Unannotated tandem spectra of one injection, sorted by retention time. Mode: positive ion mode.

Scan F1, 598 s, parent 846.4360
283.0563[9.5] 295.1976[9.0] 415.1650[100.0] 432.2325[43.7] 459.2599[8.3] 507.2389[7.5] 508.5008[11.4] 563.5125[4.9] 586.5481[20.4] 661.5679[72.2] 662.6698[6.0] 707.2935[5.1] 718.1204[5.3] 745.3483[8.9] 748.5809[5.7] 783.5016[7.7] 785.9681[4.9] 811.4319[6.8] 827.6075[4.5] 828.3911[32.1] 829.3135[28.7] 837.6435[9.2]

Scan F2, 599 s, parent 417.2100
119.0307[100.0] 120.0254[66.7] 121.0252[17.2] 126.9627[7.6] 132.9916[4.8] 278.0700[4.5] 279.0579[7.3] 295.0595[5.1] 296.0695[18.7] 297.0736[23.5] 399.2102[4.4]

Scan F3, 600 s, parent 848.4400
222.0683[15.1] 416.2454[11.9] 433.2513[17.5] 434.2851[14.1] 649.6320[80.3] 662.8424[13.6] 663.6447[100.0] 715.2144[17.6] 747.6072[62.0] 749.4732[10.6] 761.5717[25.6] 767.2659[27.0] 785.5100[32.8] 788.4739[10.9] 795.4300[13.4] 804.3502[11.4] 805.4166[24.9] 812.6806[19.4] 813.4950[57.6] 829.8326[34.2] 830.5299[90.3] 831.4861[76.4]

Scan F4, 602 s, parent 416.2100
119.0436[100.0] 120.0457[58.7] 126.9841[9.1] 133.0125[5.0] 277.0891[4.7] 278.0780[6.9] 295.0919[16.9] 296.0990[23.7]

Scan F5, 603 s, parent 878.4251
563.3065[8.7] 577.4883[8.9] 605.7332[7.6] 618.6962[8.1] 675.8329[8.3] 693.6042[14.0] 725.3390[12.4] 739.2028[8.8] 742.7623[7.8] 743.4085[12.7] 744.3807[23.7] 764.4135[7.3] 791.5879[13.0] 818.3187[9.6] 825.3890[19.4] 832.7102[11.6] 834.2678[16.3] 842.4779[8.7] 843.4295[99.9] 860.3415[72.9] 861.4448[66.3] 878.4320[100.0]

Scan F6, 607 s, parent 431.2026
119.0695[29.3] 135.0570[100.0] 279.0890[12.6] 297.1097[58.1] 413.1906[19.7]

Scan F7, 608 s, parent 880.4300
450.1019[32.3] 450.7319[5.6] 454.2376[4.5] 537.0485[4.2] 547.3259[4.8] 664.3950[7.7] 665.2883[100.0] 681.5217[5.6] 695.5765[9.2] 711.3093[8.7] 751.3150[4.7] 756.0736[4.7] 789.3753[5.5] 793.5247[8.8] 795.4688[4.3] 820.6830[7.8] 827.5048[6.7] 836.5400[8.1] 845.3649[51.2] 861.8080[7.3] 862.5487[33.1] 863.4105[16.5]

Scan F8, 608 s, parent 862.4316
283.9910[6.7] 483.2585[9.2] 505.4707[6.5] 601.5425[11.5] 602.6521[13.1] 611.3201[7.3] 651.6384[54.5] 655.6095[7.5] 663.6053[12.4] 677.6319[68.4] 695.3414[42.9] 725.4103[12.8] 745.1367[8.4] 764.5828[11.3] 775.5302[9.9] 809.5127[8.8] 816.6157[9.0] 818.7833[20.7] 826.3511[8.9] 827.4451[100.0] 844.3182[68.5] 845.4872[58.4]

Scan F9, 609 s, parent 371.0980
91.0567[13.6] 266.9972[6.2] 268.9765[8.3] 285.0073[100.0] 297.1225[4.1] 299.0596[6.3] 355.0668[19.9]

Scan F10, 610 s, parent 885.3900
174.9041[4.2] 202.9817[4.5] 235.0807[4.8] 283.0168[100.0] 339.8112[4.7] 371.7789[5.7] 453.1818[11.9] 454.1863[15.3] 455.1898[16.5] 543.3506[5.2] 571.1567[6.2] 603.5244[19.7] 625.4932[5.2] 692.8102[5.8] 715.2125[4.6]

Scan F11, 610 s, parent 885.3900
282.9517[17.9] 453.1777[69.1] 454.1636[100.0] 455.1622[69.5] 603.6332[5.5] 624.6237[4.1] 625.5321[41.1] 867.3522[10.4]

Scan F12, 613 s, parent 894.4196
283.0121[17.8] 463.2599[7.6] 570.2985[7.7] 611.6122[15.7] 612.6437[26.0] 633.6840[16.4] 634.5953[9.3] 652.6443[7.1] 742.4951[7.5] 759.4117[14.6] 760.4233[22.2] 794.6472[9.6] 807.5806[8.4] 834.4572[10.5] 850.3560[7.6] 858.5229[16.9] 859.5779[41.4] 862.4053[7.3] 876.4821[67.3] 877.4290[67.4] 886.4309[12.5] 894.4251[100.0]

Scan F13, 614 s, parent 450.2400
383.1881[16.4] 394.1006[6.1] 415.2143[5.9] 432.3270[25.7] 433.1934[100.0]

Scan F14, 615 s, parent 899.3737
283.0190[6.1] 453.2846[17.8] 469.1969[14.1] 487.3330[7.0] 601.3501[5.4] 617.4514[4.9] 619.3505[5.5] 639.4926[27.0] 714.4512[10.6] 785.3713[7.4] 793.2791[6.0] 805.5011[5.1] 839.5410[7.0] 843.4061[8.5] 855.4768[5.4] 869.1163[6.1] 871.4283[8.8] 880.8389[5.4] 881.5641[39.4] 882.4669[13.8] 891.2724[5.3] 899.3620[100.0]

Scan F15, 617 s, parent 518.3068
297.0697[9.6] 442.3396[8.0] 462.3029[5.9] 465.3159[9.0] 472.3086[7.3] 474.2628[4.3] 482.4896[5.0] 483.2883[63.5] 488.2999[4.7] 499.3110[4.2] 500.3320[44.3] 501.2359[100.0] 509.9071[6.6]

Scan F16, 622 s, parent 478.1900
119.0180[70.2] 120.0078[39.0] 120.9843[9.8] 133.0074[7.0] 251.0867[16.3] 252.1099[9.9] 253.0815[14.7] 267.0536[8.6] 268.0863[8.6] 269.0541[7.3] 279.0946[7.3] 281.0724[12.4] 328.1736[9.4] 344.0958[7.5] 357.1669[11.1] 358.0660[16.2] 415.1716[27.5] 430.1890[8.8] 432.1887[100.0] 460.1752[52.2] 461.1917[50.1] 478.1936[13.7]

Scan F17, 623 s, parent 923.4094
297.0189[12.0] 299.0985[13.5] 608.6786[6.9] 627.6318[15.1] 649.5945[19.4] 663.5604[99.5] 664.1625[18.9] 724.7750[9.8] 773.3825[10.6] 775.3463[12.8] 793.5549[6.9] 809.3401[8.9] 846.9268[9.3] 861.3798[9.8] 877.6489[14.8] 879.6494[11.3] 887.8315[11.5] 888.5352[11.7] 891.1497[17.7] 893.2468[12.1] 905.4617[100.0] 906.5306[29.2]

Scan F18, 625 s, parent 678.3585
183.9971[14.9] 493.3702[37.4] 643.3801[10.3] 660.3818[23.2] 661.4168[100.0]

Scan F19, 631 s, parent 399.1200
119.0492[79.9] 120.0317[45.2] 121.0063[10.7] 132.9948[8.0] 187.0750[4.1] 213.0066[12.5] 249.0790[23.2] 263.1274[4.3] 264.1558[7.9] 265.0820[8.1] 284.1270[4.7] 285.1134[17.1] 297.2226[8.6] 299.1344[15.2] 329.1425[13.8] 353.2046[7.6] 363.1859[7.4] 369.2512[3.7] 371.1598[4.6] 381.1957[50.3] 382.2138[6.2] 399.1249[100.0]

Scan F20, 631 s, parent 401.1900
119.0846[62.2] 213.0529[83.3] 214.0561[95.0] 215.0587[24.7] 221.1483[6.2] 233.1492[8.3] 247.1283[12.3] 249.1435[20.0] 265.1382[13.2] 286.1429[5.0] 301.1153[81.7] 319.2217[10.3] 329.2047[5.2] 331.2215[15.8] 344.9728[6.6] 347.2161[49.8] 355.1980[8.9] 365.2264[100.0] 369.0501[11.3] 383.1900[5.7] 387.0610[10.0]

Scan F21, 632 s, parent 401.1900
119.0588[100.0] 133.0570[7.6] 151.0296[8.3] 215.0665[8.8] 233.0743[11.2] 249.1491[4.5] 265.0933[11.7] 295.2111[6.3] 301.0449[11.2] 327.1876[5.9] 331.2086[16.0] 341.2177[4.1] 345.1933[5.4] 347.2653[7.2] 355.2264[13.1] 363.2297[4.0] 365.2354[64.2] 369.1008[6.2] 371.2856[4.8] 373.2082[5.2] 383.2141[71.8] 384.2404[9.3]

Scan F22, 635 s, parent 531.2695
119.0509[33.3] 133.0258[31.5] 199.0828[4.8] 217.0843[5.3] 235.1478[69.4] 237.1616[8.7] 243.0845[31.9] 247.0952[5.8] 261.0932[12.2] 277.0863[4.1] 279.0774[16.1] 295.0868[4.1] 307.0920[70.4] 397.2083[54.8] 411.1919[100.0]

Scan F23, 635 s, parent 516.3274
138.1285[16.4] 375.2945[11.6] 382.1594[13.6] 415.1917[30.5] 416.1961[6.4] 417.2082[5.3] 455.3340[4.7] 456.2794[7.0] 460.2372[17.1] 470.3545[9.0] 481.1174[37.1] 486.3066[15.6] 488.3229[5.0] 498.2265[59.5] 499.2881[100.0]

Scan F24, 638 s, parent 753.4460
233.1720[25.8] 279.1852[14.4] 293.2482[52.1] 339.2432[100.0] 392.3599[5.6] 393.4042[12.7] 419.0991[5.1] 437.2090[15.5] 653.6125[5.1] 659.5279[6.6] 677.4218[5.1] 686.2500[8.0] 693.4565[96.5] 694.5469[5.1] 707.5873[5.2] 709.4348[7.4] 710.5506[11.3] 718.4116[9.2] 721.5029[5.8] 723.5123[14.6] 735.4919[38.0] 736.5040[98.3]

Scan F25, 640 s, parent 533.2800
119.0452[46.8] 120.0218[23.4] 132.9991[34.9] 134.0002[20.6] 235.1216[53.3] 236.1346[62.4] 237.1359[22.3] 243.0721[23.4] 244.0807[25.3] 262.0956[11.6] 279.0960[14.3] 280.0848[15.5] 307.0813[49.5] 308.0908[61.1] 309.1050[24.3] 397.2182[20.4] 398.2032[54.3] 399.1904[28.2] 411.1687[27.5] 412.1827[100.0] 413.1941[53.3] 515.2846[28.4]

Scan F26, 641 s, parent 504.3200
415.1611[21.1] 417.2442[5.2] 419.1914[5.4] 430.2467[8.4] 458.2585[4.9] 459.3596[8.9] 469.2170[30.5] 486.2409[17.9] 487.2632[100.0]

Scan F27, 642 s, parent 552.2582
119.9760[15.1] 137.9953[43.1] 415.1904[10.0] 516.2689[11.9] 517.2525[4.5] 534.2757[100.0] 535.3356[22.0]

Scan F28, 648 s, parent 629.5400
163.0870[5.1] 203.1304[5.9] 267.2123[6.3] 269.2482[4.5] 270.1815[5.1] 271.1688[10.0] 289.1689[6.8] 327.2653[5.0] 341.2757[100.0] 342.2814[89.6] 343.2731[49.5] 345.2484[35.4] 555.5259[5.3] 573.3844[4.2] 594.2783[5.1] 611.3020[13.9] 612.2002[40.2] 613.1617[4.0]

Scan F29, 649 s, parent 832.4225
283.1472[7.2] 295.1144[13.0] 355.1259[11.8] 383.2457[6.8] 418.2542[15.5] 427.2990[6.0] 437.3184[9.3] 539.3398[7.2] 625.5312[8.6] 633.6555[20.9] 647.5853[100.0] 727.4445[7.0] 741.5082[10.5] 745.5720[49.8] 751.4673[8.8] 769.4899[7.0] 779.5428[8.4] 788.6870[8.4] 797.4302[38.5] 813.6064[7.3] 814.4716[60.6] 815.4464[49.8]

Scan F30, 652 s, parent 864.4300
604.5748[5.4] 653.6741[100.0] 665.4427[4.2] 679.6360[84.2] 760.3621[4.1] 763.5300[10.8] 766.6760[4.6] 773.3363[5.2] 788.5550[5.6] 804.6748[11.3] 807.4911[4.8] 808.3342[6.0] 818.4490[8.1] 828.5084[9.8] 829.4690[36.7] 846.5493[40.9] 847.5670[45.8]

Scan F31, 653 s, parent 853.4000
423.2599[7.4] 437.1813[68.2] 438.1856[100.0] 439.2088[70.2] 653.6393[7.6] 654.5848[22.0] 668.6566[6.3] 818.4388[4.0] 835.4830[9.7] 836.4951[10.7]

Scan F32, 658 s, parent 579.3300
394.2276[6.0] 544.3418[100.0] 562.3093[16.7]

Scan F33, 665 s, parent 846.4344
283.1299[6.9] 415.2390[100.0] 432.2087[30.6] 661.4977[16.8] 829.4958[4.8]

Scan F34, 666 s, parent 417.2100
119.0845[100.0] 120.0878[69.2] 121.0912[17.0]

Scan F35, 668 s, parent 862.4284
208.0627[7.3] 415.4487[6.6] 477.2702[5.5] 514.1999[5.2] 547.5436[8.0] 587.4256[8.4] 651.5624[29.5] 677.6044[100.0] 726.5576[7.2] 728.5971[9.0] 743.3615[6.1] 748.2933[7.0] 757.5085[5.4] 764.5462[7.9] 775.7222[10.7] 802.4778[9.1] 818.6278[12.5] 826.4825[13.9] 827.6414[29.1] 828.3558[7.2] 844.6460[35.9] 845.4556[9.4]

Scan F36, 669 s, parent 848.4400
221.9644[7.4] 415.1786[67.0] 416.1823[100.0] 417.2072[67.5] 432.3299[13.2] 433.2484[14.0] 434.2958[9.3] 532.3400[4.9] 533.3238[7.1] 649.5542[19.1] 663.6619[9.4] 747.5643[35.9] 813.3652[5.6] 830.6206[8.5] 831.5270[7.4]

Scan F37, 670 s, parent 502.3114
119.0382[4.3] 323.1264[6.6] 361.3274[10.9] 372.0802[5.8] 373.1558[8.8] 409.0594[4.6] 413.2318[11.7] 415.1799[28.9] 428.2666[7.5] 429.2550[20.9] 432.2188[4.2] 443.2778[5.3] 456.2532[4.7] 467.2736[10.9] 472.3272[8.1] 484.2357[28.0] 485.2629[100.0]

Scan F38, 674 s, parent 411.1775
111.0306[10.6] 119.0458[4.7] 132.9873[100.0] 215.0849[6.5] 243.0748[35.8] 261.0868[43.8] 277.0720[15.0] 365.1978[4.3] 393.2192[29.0] 394.2100[4.0]

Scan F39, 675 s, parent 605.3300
134.9938[14.5] 136.0011[4.8] 265.2039[19.3] 267.2259[7.2] 321.2334[4.0] 420.2015[6.2] 493.2768[29.3] 494.2636[100.0] 587.3667[6.6] 588.3288[4.3]

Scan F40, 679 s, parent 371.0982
91.0568[17.4] 113.0412[7.5] 149.0441[4.3] 247.1635[4.4] 266.9972[6.4] 268.9762[8.7] 281.0490[4.7] 283.1411[25.5] 285.0074[100.0] 297.1201[12.2] 299.0593[8.3] 335.2524[11.5] 355.0652[8.0]

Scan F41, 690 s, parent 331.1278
174.9700[34.0] 227.0785[5.7] 231.0426[21.2] 247.1330[5.1] 249.1171[8.8] 253.0296[7.4] 255.1067[4.3] 257.2078[6.0] 271.1861[10.7] 275.0415[100.0] 285.1111[16.3] 287.1917[8.8] 289.1454[5.6] 293.2720[8.8] 295.2444[10.6] 303.1372[20.5] 312.2885[11.3] 313.1638[89.9]

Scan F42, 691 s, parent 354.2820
103.0578[100.0] 175.0582[76.5] 337.1856[51.0]

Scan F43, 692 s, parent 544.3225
209.1608[8.2] 210.1124[9.6] 352.1675[9.6] 403.3358[21.1] 457.2369[12.1] 471.2466[5.1] 481.2328[6.3] 484.3572[11.7] 485.3189[4.7] 488.2491[4.6] 498.2628[10.3] 501.3387[5.4] 503.2188[4.7] 508.4200[10.0] 509.2903[16.8] 514.3685[22.7] 515.3126[4.9] 526.3184[100.0] 527.2669[79.0] 527.9099[7.6] 535.1738[10.7] 536.1201[6.6]

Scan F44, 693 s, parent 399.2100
119.0318[100.0] 119.9437[6.2] 128.9690[9.0] 132.9724[5.3] 249.0753[4.4] 261.0693[16.0] 263.0940[12.2] 279.0908[29.9] 299.0989[15.9] 343.1685[5.3] 353.1853[4.8] 363.1686[4.5] 381.1977[28.7]

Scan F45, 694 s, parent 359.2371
267.1938[4.5] 269.1073[5.0] 271.0319[11.8] 277.1059[4.4] 285.0715[13.1] 299.0854[9.7] 303.0699[29.9] 313.1305[13.8] 315.1271[5.6] 317.2410[9.0] 321.2040[10.1] 323.1526[13.5] 327.1653[5.9] 331.1855[11.9] 341.1652[100.0] 342.1535[15.8]

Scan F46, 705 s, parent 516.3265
337.2226[4.5] 373.1614[17.3] 443.2042[24.2] 457.2943[4.1] 460.2030[7.5] 470.1762[4.6] 481.2523[9.2] 498.3214[14.8] 499.2925[100.0] 507.4720[6.1]

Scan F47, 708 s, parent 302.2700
106.0786[7.6] 120.0290[22.6] 197.1711[100.0] 242.1457[5.2] 246.0539[11.1] 255.2610[4.4] 256.2232[45.1] 258.1204[4.1] 260.1372[4.3] 266.1465[6.3] 274.1605[7.0] 283.1909[8.4] 284.1921[84.1] 285.0991[16.1]

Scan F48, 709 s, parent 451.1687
279.1677[5.9] 283.1070[9.7] 301.1653[9.9] 315.1373[6.1] 317.0589[11.4] 333.2770[7.5] 349.2287[9.2] 357.2173[7.2] 366.2832[8.5] 377.1695[15.8] 381.2384[5.9] 391.2389[18.7] 395.1414[40.3] 405.2467[13.4] 406.3747[5.5] 407.2684[6.4] 409.1553[5.8] 415.2285[20.4] 423.2443[6.3] 432.2753[18.7] 433.2076[100.0] 434.2209[46.3]

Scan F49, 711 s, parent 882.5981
283.1043[16.7] 622.3242[30.3] 623.3890[6.5] 640.2101[7.7] 683.5817[8.3] 697.6409[34.6] 721.4453[8.7] 743.7082[7.3] 749.4286[6.8] 753.5131[9.8] 791.6122[7.2] 795.6337[100.0] 796.6754[25.9] 797.6194[6.5] 809.4368[8.6] 822.7846[12.8] 838.5241[7.3] 846.7984[9.1] 847.5089[33.8] 863.4025[6.4] 864.3976[42.7] 865.4178[56.2]

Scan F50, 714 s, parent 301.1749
217.1178[4.3] 240.2300[4.8] 241.1853[6.0] 243.1279[4.7] 245.0709[14.5] 255.1530[20.3] 257.1833[4.8] 259.1112[6.1] 265.1433[8.5] 273.1245[12.6] 282.2166[7.5] 283.1390[100.0] 284.1374[4.2]

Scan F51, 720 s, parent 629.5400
267.1920[4.8] 271.1822[8.1] 289.1949[6.6] 341.2690[100.0] 342.2654[28.9] 343.2660[13.9] 345.2408[23.0] 594.3135[6.3] 611.3000[8.6] 612.2779[11.3]

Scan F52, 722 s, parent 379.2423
259.1412[6.0] 279.1339[100.0] 323.1260[4.3] 349.2257[7.8] 361.2128[29.3]

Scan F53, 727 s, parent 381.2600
185.0541[58.3] 261.1965[7.4] 279.1101[15.8] 280.1248[29.0] 281.1261[12.7] 291.2433[4.1] 307.1598[8.0] 311.1621[5.0] 321.1844[10.0] 325.1455[14.9] 335.1948[23.4] 337.1592[5.0] 339.1964[5.5] 345.2542[14.2] 349.2191[12.3] 353.2262[7.7] 362.2698[7.7] 363.2026[100.0] 364.2118[22.3]

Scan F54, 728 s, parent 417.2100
119.0598[100.0] 120.0435[74.9] 121.0606[20.2] 127.0004[7.5] 132.9793[6.1] 134.0189[4.6] 278.1023[4.0] 279.0940[7.9] 288.2985[4.0] 295.1277[4.8] 296.0968[18.2] 297.0939[29.2] 361.1833[4.5] 399.2063[22.1] 400.2018[6.3]

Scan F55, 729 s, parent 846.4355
236.1718[4.7] 415.2721[8.6] 562.3284[11.7] 564.4145[9.6] 605.6254[14.5] 661.6594[100.0] 679.9916[4.2] 707.4138[4.2] 731.6499[6.5] 737.3398[8.2] 745.3585[4.6] 783.5487[6.9] 786.3831[4.4] 791.4659[4.5] 793.4420[7.5] 802.5824[4.4] 803.4097[4.7] 810.5616[5.6] 811.4963[31.0] 827.8320[12.6] 828.6719[33.3] 829.5126[30.1]

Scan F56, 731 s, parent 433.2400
119.0846[100.0] 165.0644[11.6] 177.0896[5.8] 253.1314[14.0] 283.1417[6.9] 299.1367[7.7]

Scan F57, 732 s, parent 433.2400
119.0308[100.0] 173.0862[4.1] 209.0605[5.3] 253.0825[62.2] 265.1401[6.8] 266.1722[6.4] 283.1074[68.7] 299.1052[21.8] 315.1169[5.9] 320.8965[12.3] 322.8924[7.4] 363.1554[7.8] 377.1894[7.4] 387.2553[4.5] 397.2065[5.9] 398.1997[10.7] 415.2290[31.0] 416.2098[62.2]

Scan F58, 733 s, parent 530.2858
134.9677[100.0] 419.1758[85.6] 513.2593[10.5]

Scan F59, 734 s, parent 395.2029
133.0088[4.1] 155.0536[19.2] 199.0962[4.6] 225.0592[100.0] 245.1063[6.9] 261.0923[8.3] 321.1976[9.6] 339.2116[4.5] 349.2299[7.2] 359.2256[4.2] 377.2300[23.8]

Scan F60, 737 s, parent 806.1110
184.0721[30.1] 185.0585[12.2] 197.0688[7.2] 233.0248[30.6] 244.0866[6.1] 336.1110[4.6] 504.1704[4.9] 568.1301[29.4] 584.1241[4.3] 632.0911[51.6] 681.0606[7.7] 708.1221[8.5] 725.1235[21.9] 789.0849[100.0]

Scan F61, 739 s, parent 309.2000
114.9893[5.9] 207.0362[5.5] 221.0850[55.6] 253.1083[100.0] 263.2441[7.1] 277.1238[51.7] 291.1583[11.9]

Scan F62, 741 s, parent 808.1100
184.0720[100.0] 185.0587[10.0] 197.0686[6.0] 233.0250[19.5] 234.0287[4.1] 504.1706[5.7] 568.1299[8.2] 570.1328[11.0] 632.0911[8.7] 634.0939[25.6] 683.0731[6.6] 710.1223[6.3] 727.1218[10.2] 791.0872[78.2]

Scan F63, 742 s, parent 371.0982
91.0567[14.2] 266.9967[5.5] 268.9762[7.2] 269.1259[4.6] 285.0074[100.0] 299.0594[5.2] 355.0667[42.3]

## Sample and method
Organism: Homo sapiens
Instrument: LTQ Orbitrap Velos
Preparation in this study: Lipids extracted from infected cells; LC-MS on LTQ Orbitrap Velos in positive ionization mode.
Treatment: icSARS-CoV delta ORF6 mutant infection
Material: cells
Dose: MOI 5
Strain: 2B4
Time: 36 h post-infection
Method: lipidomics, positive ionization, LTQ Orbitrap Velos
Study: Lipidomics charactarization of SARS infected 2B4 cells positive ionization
